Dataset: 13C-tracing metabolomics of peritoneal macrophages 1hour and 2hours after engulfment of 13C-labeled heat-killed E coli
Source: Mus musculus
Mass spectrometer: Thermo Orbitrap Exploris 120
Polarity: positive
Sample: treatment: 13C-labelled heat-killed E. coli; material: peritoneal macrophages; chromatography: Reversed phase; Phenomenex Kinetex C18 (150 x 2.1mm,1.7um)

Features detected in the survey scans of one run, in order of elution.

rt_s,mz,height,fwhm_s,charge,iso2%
145,207.160,4.4e4,2,-,-
145,156.113,4.4e4,2,-,-
145,237.182,3.9e4,1,-,-
145,793.545,6.0e4,11,-,-
145,221.151,5.2e4,2,-,-
145,219.135,5.1e4,3,-,-
146,483.377,3.0e5,3,2,-
146,722.508,6.9e4,4,-,-
146,717.455,4.1e4,3,-,-
146,485.854,2.2e5,3,2,-
146,678.480,8.6e4,2,-,-
146,184.002,4.3e4,13,-,-
147,438.298,2.2e5,4,1,-
147,110.522,1.5e5,7,-,-
147,634.453,1.1e5,2,-,-
147,460.280,5.3e4,4,-,-
147,590.427,1.1e5,3,1,-
147,463.841,1.0e5,3,2,-
147,904.693,6.9e4,4,1,-
147,564.535,6.3e4,12,-,-
147,756.552,4.3e5,37,-,-
147,546.400,1.5e5,2,1,-
147,764.632,6.3e4,27,-,-
147,551.356,4.6e4,1,-,-
147,165.077,4.1e4,5,-,-
148,502.374,1.3e5,2,1,-
148,496.340,9.3e4,5,-,-
148,507.329,7.0e4,2,-,-
148,824.539,4.0e4,5,-,-
148,458.348,1.0e5,2,-,-
148,419.277,7.2e4,2,-,-
148,795.515,4.8e4,21,-,-
148,285.335,4.3e4,7,-,-
148,507.272,2.4e5,2,1,-
148,485.290,8.6e4,2,-,-
148,463.303,7.9e4,2,-,-
148,754.573,6.9e4,2,-,-
148,414.321,6.9e4,2,-,-
148,703.544,4.7e4,17,-,-
148,121.064,4.2e4,2,-,-
148,502.316,1.3e5,2,1,-
148,530.348,1.3e5,2,-,-
148,762.624,5.4e4,24,-,-
149,190.135,2.0e5,1,-,-
149,755.540,1.8e5,27,-,-
149,362.926,7.2e4,18,-,-
149,498.400,4.2e4,2,-,-
149,383.101,4.1e4,2,-,-
149,284.331,1.6e5,12,-,-
149,836.670,8.4e4,45,-,-
149,280.097,4.8e4,17,-,-
149,400.379,2.3e5,5,1,-
149,773.529,7.3e4,17,-,-
149,371.277,5.4e4,1,-,-
149,668.469,4.5e4,2,-,-
149,133.530,4.4e4,9,-,-
149,70.048,4.4e4,4,-,-
150,327.251,1.9e5,2,-,-
150,322.295,9.3e4,2,-,-
150,337.144,7.9e4,2,-,-
150,305.269,7.9e4,2,-,-
150,464.314,7.4e4,5,-,-
150,359.126,6.8e4,2,-,-
150,860.667,5.5e4,4,1,-
150,646.456,4.1e4,4,2,-
150,463.131,1.1e5,2,-,-
150,485.113,1.0e5,1,-,-
150,480.157,5.7e4,1,-,-
150,385.379,4.6e4,11,-,-
150,87.092,8.2e5,2,-,-
150,602.429,7.8e4,5,2,-
150,156.150,5.3e4,2,-,-
151,283.224,1.1e5,2,-,-
151,485.356,4.8e4,2,-,-
151,624.443,5.4e4,4,2,-
151,406.338,4.5e4,5,-,-
151,463.343,7.4e4,1,-,-
151,582.894,4.7e4,5,-,-
151,270.279,4.0e4,1,-,-
151,444.405,1.9e5,5,1,-
151,558.905,6.4e4,4,-,-
151,738.544,6.3e4,19,-,-
151,560.881,6.0e4,6,2,-
151,858.561,4.3e4,9,-,-
151,800.080,4.2e4,8,-,-
152,580.416,9.1e4,4,2,-
152,441.330,5.4e4,2,-,-
152,443.807,4.9e4,2,-,-
152,378.321,2.1e5,2,1,-
152,757.556,2.1e5,32,-,-
152,216.923,1.8e5,18,-,-
152,112.520,1.2e5,4,-,-
152,558.403,1.6e5,3,-,-
152,835.667,1.6e5,44,-,-
152,816.640,8.2e4,3,-,-
152,856.585,7.8e4,22,1,-
152,538.868,7.2e4,5,2,-
152,516.854,5.7e4,6,2,-
152,811.072,5.1e4,4,-,-
153,754.536,3.7e5,29,-,-
